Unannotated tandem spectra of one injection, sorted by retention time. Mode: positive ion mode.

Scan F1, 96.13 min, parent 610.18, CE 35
mz|norm. int.
356.07|1000
355.04|747
266.99|224
267.95|163
280.98|110
221.02|70
593.51|68
250.90|61
282.02|47
372.03|40
222.02|39
303.07|38
490.00|36
577.88|33
370.97|29
579.11|20
592.38|20
285.00|19
416.10|18
251.91|16
565.46|16
415.26|12
543.52|12
305.45|10
264.68|10

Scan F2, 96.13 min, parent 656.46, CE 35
mz|norm. int.
295.16|1000
277.13|415
293.25|360
638.65|197
589.30|151
466.95|148
637.91|102
607.22|81
275.19|58
489.38|57
349.48|51
604.25|47
605.16|46
335.28|40
639.52|31
621.17|30
503.35|30
449.47|28
557.52|27
389.18|27
365.22|26
313.40|26
612.58|25
308.14|25
587.70|24
310.16|23
538.44|22
212.97|22

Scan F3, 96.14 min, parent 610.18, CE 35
mz|norm. int.
357.04|1000
355.10|488
356.03|405
266.95|166
269.09|150
268.01|97
283.11|82
281.08|77
305.31|60
594.43|58
578.99|58
223.08|46
284.72|45
371.07|41
282.08|38
372.16|36
221.02|36
373.03|35
491.06|27
417.21|24
562.92|20
593.46|19
595.32|18
286.93|15
341.08|14
577.53|13
297.08|13
298.71|12

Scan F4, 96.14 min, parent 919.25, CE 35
mz|norm. int.
757.14|1000
303.08|697
465.11|219
900.33|27
901.27|15

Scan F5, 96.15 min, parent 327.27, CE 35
mz|norm. int.
310.24|1000
282.21|89
309.63|66
214.15|56
250.31|53
292.33|49
128.89|43
249.42|34
228.10|32
213.03|28
143.04|26
300.23|26
200.20|25
279.20|24
170.07|23
297.05|23
144.04|22
129.95|21
97.00|18
156.05|17
184.11|15
154.99|15
95.92|14
169.02|14
140.99|13
157.00|12
172.17|12
110.91|11

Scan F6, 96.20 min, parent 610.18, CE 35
mz|norm. int.
355.00|1000
266.96|193
281.05|91
220.99|57
371.02|36
576.87|27
591.32|23
592.62|22
250.97|20
284.92|20
415.00|19
264.94|18
298.63|14
489.04|14
339.21|11
249.09|10

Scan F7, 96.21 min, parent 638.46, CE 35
mz|norm. int.
603.36|1000
620.25|320
585.29|260
621.22|180
387.20|118
602.67|113
311.42|80
397.20|77
466.15|71
619.24|68
310.52|67
345.37|62
520.91|59
277.15|56
475.24|51
606.91|50
507.31|50
293.23|48
567.30|45
289.07|44
591.98|43
291.25|43
589.19|43
219.07|39
275.20|39
497.21|38
394.10|36
548.26|34

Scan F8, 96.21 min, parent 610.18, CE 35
mz|norm. int.
357.08|1000
355.05|506
356.01|297
267.05|163
268.96|155
593.45|65
281.13|64
283.01|62
267.98|56
282.13|52
594.49|51
372.85|48
305.37|47
578.85|40
221.01|37
370.85|35
285.01|25
490.95|21
222.22|20
251.04|20
415.18|19
286.94|18
371.96|17
566.28|17
265.01|16
417.04|15
595.28|15
579.61|14

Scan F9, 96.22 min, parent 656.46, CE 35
mz|norm. int.
295.13|1000
293.21|398
277.25|341
638.36|234
637.53|167
466.87|148
639.38|123
621.12|108
589.34|66
489.06|46
607.32|45
275.12|41
506.84|39
265.28|37
349.39|36
612.29|36
598.59|35
473.34|34
604.88|33
624.31|32
247.36|29
622.38|29
471.58|28
333.33|27
571.24|26
241.34|25
629.28|25
620.03|25

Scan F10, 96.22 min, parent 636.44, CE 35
mz|norm. int.
601.48|1000
617.76|847
587.35|481
618.72|477
293.24|411
583.45|347
605.26|319
600.36|311
445.52|272
277.14|269
275.16|240
619.45|236
569.35|225
487.12|207
604.60|204
567.50|186
191.56|168
255.18|161
397.31|151
295.19|139
574.39|138
290.74|127
590.00|124
473.42|122
331.28|115
309.37|113
291.34|108
577.17|105

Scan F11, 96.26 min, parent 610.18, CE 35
mz|norm. int.
355.11|1000
266.95|171
281.16|91
221.01|63
370.97|52
576.84|34
415.13|24
591.44|23
592.53|20
251.01|19
284.98|16
489.09|13

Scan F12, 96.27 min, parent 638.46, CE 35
mz|norm. int.
603.31|1000
620.48|417
621.41|194
571.29|153
585.29|152
293.22|148
602.52|140
553.30|129
619.47|89
387.13|86
333.60|77
311.30|54
205.06|51
275.24|51
369.33|37
589.35|37
469.45|36
559.39|36
629.34|35
606.55|34
377.11|34
549.51|31
283.48|30
389.42|29
409.85|29
414.97|29
388.08|28
408.92|28

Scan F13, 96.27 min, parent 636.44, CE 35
mz|norm. int.
601.46|1000
583.50|463
618.22|367
619.21|345
587.34|337
293.24|322
605.29|322
309.26|262
600.53|246
275.14|194
291.41|176
577.44|154
569.20|154
310.30|144
295.07|124
455.23|122
576.50|113
471.36|111
282.09|105
547.30|100
277.12|90
390.20|90
582.50|83
567.48|78
329.44|74
374.98|73
407.98|72
592.25|71

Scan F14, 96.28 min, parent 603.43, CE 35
mz|norm. int.
585.33|1000
293.24|584
567.51|229
401.44|109
275.27|99
549.49|50
411.22|47
311.07|46
291.15|46
257.21|41
309.45|36
415.24|33
431.51|28
531.51|27
469.47|24
394.40|23
557.41|23
554.09|23
545.38|22
353.43|20
295.31|19
287.12|19
247.23|19
327.06|18
379.05|18
403.34|18
276.99|18
458.17|17

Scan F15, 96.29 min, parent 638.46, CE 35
mz|norm. int.
621.43|1000
389.26|473
611.49|280
604.10|248
406.95|214
387.20|190
603.28|141
371.30|132
604.71|109
590.24|98
607.34|82
572.61|76
369.25|72
373.10|72
293.41|71
585.93|65
295.30|64
200.97|64
579.48|62
219.16|52
317.25|48
296.32|42
540.14|42
450.99|41
388.46|41
402.32|38
550.79|36
292.13|36

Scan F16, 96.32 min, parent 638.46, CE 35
mz|norm. int.
603.14|1000
620.44|336
585.30|273
621.22|250
293.23|146
275.14|100
571.37|97
619.48|96
588.97|76
295.21|73
578.21|73
602.21|72
606.58|57
311.38|52
579.46|50
371.08|47
292.60|46
387.32|44
581.14|43
294.25|43
564.49|43
553.65|42
550.32|38
384.16|33
242.99|33
383.23|33
638.63|31
367.49|30

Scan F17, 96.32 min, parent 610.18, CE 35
mz|norm. int.
355.09|1000
266.95|204
281.08|92
370.99|60
221.10|54
592.74|31
576.87|26
284.87|25
415.05|23
591.39|20
250.93|15
298.75|13
489.02|13
265.06|12

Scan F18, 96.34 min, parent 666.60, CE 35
mz|norm. int.
648.34|1000
275.21|875
293.13|745
617.18|650
599.37|634
630.92|519
291.16|498
295.20|436
277.26|365
649.26|351
632.41|318
585.34|285
465.00|269
309.30|260
273.08|230
519.81|225
510.02|217
305.23|203
287.33|195
613.28|176
581.24|176
538.89|166
307.44|165
219.20|155
631.68|154
501.06|146
565.55|134
373.02|133

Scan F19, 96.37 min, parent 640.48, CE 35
mz|norm. int.
622.41|1000
621.38|979
293.28|709
389.35|693
605.07|639
623.33|513
333.25|508
387.11|421
407.99|363
371.30|261
369.16|233
335.34|220
390.32|216
388.17|183
612.48|175
516.85|170
406.87|166
611.33|164
359.05|160
277.24|154
295.04|140
587.74|137
191.08|134
331.20|128
573.45|122
523.11|114
609.34|113
595.45|110

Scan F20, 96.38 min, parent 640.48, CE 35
mz|norm. int.
335.37|1000
625.44|685
351.26|425
624.42|322
333.29|187
623.50|169
336.45|102
334.74|100
370.98|73
308.46|69
606.68|67
315.20|65
389.25|58
445.25|54
589.03|53
349.14|52
282.85|43
597.47|41
593.51|40
408.94|40
544.79|39
466.80|38
254.71|38
375.29|36
293.04|31
516.49|29
355.05|29
495.75|28

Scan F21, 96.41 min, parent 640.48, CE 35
mz|norm. int.
389.27|1000
333.40|889
622.37|837
621.42|670
406.71|521
623.31|414
293.24|403
390.35|402
611.53|344
371.22|333
388.34|263
605.37|250
387.19|243
369.37|185
604.52|158
347.16|130
573.22|127
351.08|124
349.13|122
205.10|121
590.88|120
465.12|115
335.30|111
519.96|104
583.20|104
373.03|100
405.02|93
319.28|92

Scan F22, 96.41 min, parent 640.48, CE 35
mz|norm. int.
335.40|1000
625.43|797
351.19|406
624.42|326
334.49|142
333.33|135
623.71|94
315.06|77
354.98|69
370.95|60
308.28|55
593.49|50
607.42|49
606.63|48
373.48|48
544.42|47
391.30|47
488.35|45
347.10|44
336.34|44
349.23|43
592.40|43
307.20|42
313.06|40
372.18|36
519.21|36
409.33|35
561.12|34

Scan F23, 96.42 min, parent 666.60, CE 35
mz|norm. int.
293.12|1000
649.57|471
603.23|377
648.32|374
295.12|311
585.31|274
617.11|224
581.17|219
275.29|205
305.19|167
599.19|165
630.98|149
635.22|140
607.04|115
219.10|109
291.34|98
620.36|97
309.30|96
257.03|96
638.26|92
447.52|92
303.19|87
502.27|83
465.05|83
564.44|79
595.77|76
485.23|73
331.27|73

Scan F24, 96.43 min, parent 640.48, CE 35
mz|norm. int.
623.42|1000
333.35|668
622.70|539
335.44|404
349.27|340
612.51|224
389.33|205
334.49|194
346.39|177
624.53|175
294.31|166
605.37|166
293.23|165
606.27|130
390.30|122
609.28|122
391.37|115
372.73|114
370.34|110
408.60|106
308.31|103
407.61|103
613.53|96
543.50|86
592.41|85
599.07|79
371.13|77
503.48|67

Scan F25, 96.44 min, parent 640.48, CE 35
mz|norm. int.
621.42|1000
389.25|802
622.48|676
293.22|665
406.85|354
604.84|346
390.28|340
387.34|315
333.34|312
369.23|299
371.37|254
623.35|243
311.00|220
612.52|205
388.15|162
611.43|156
335.26|148
347.35|146
295.05|140
277.23|139
471.39|127
407.98|125
605.52|120
304.99|93
608.35|88
373.21|86
312.27|81
412.30|81

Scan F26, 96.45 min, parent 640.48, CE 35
mz|norm. int.
623.04|1000
333.37|694
623.75|492
390.22|349
388.97|229
347.30|191
335.51|190
334.50|162
605.59|146
349.24|146
294.29|140
513.38|125
591.42|122
517.41|117
612.75|116
409.08|112
609.09|105
583.33|102
283.31|96
331.08|90
613.51|89
614.55|87
606.59|83
391.31|82
371.39|81
372.13|75
408.10|73
489.25|70

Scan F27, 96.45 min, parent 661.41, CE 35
mz|norm. int.
643.45|1000
327.40|524
642.67|383
349.19|278
573.25|277
531.29|160
336.66|139
507.42|128
351.13|126
561.38|108
543.50|93
332.24|91
321.03|89
477.44|88
518.24|86
547.07|81
545.59|78
587.13|75
517.18|65
530.15|64
519.53|63
263.43|59
632.61|58
571.40|58
367.24|58
368.73|56
547.70|56
661.63|55

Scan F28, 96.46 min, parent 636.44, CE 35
mz|norm. int.
601.29|1000
618.48|676
583.22|507
293.14|455
587.39|411
600.67|385
275.13|345
619.38|339
306.87|304
551.55|261
295.11|258
549.79|233
325.53|205
569.51|201
311.01|195
599.86|193
574.62|174
265.24|168
482.55|151
605.21|150
372.17|133
385.22|126
533.43|125
576.28|121
416.54|115
309.24|109
439.47|108
310.30|104

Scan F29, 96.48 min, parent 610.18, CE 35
mz|norm. int.
356.08|1000
355.03|642
266.93|193
268.07|166
281.01|113
282.06|74
221.04|61
592.42|57
593.46|52
416.05|45
577.88|43
372.07|37
222.07|36
303.05|34
371.00|28
490.12|23
415.15|21
250.93|16
285.03|16
401.84|16
265.15|12
249.96|11
285.77|11
251.97|10

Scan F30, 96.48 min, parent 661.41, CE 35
mz|norm. int.
643.46|1000
327.24|646
625.27|382
642.82|295
336.22|231
573.51|193
598.18|192
507.33|189
353.56|174
535.41|173
334.84|168
308.52|160
365.23|160
346.67|158
587.55|124
644.30|114
517.51|112
578.33|110
489.62|109
531.20|97
315.11|93
368.28|92
362.39|91
521.32|79
351.26|78
197.18|76
337.58|74
591.88|74

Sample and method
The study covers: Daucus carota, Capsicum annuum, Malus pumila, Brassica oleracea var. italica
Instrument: LTQ-FT (Thermo Fisher Scientific)
Sample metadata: organism: Solanum melongena; tissue: fruit; isolate: KDRI2022_SE62_KP006
Title: LC-MS analysis of 15 vegetables and fruits
Repository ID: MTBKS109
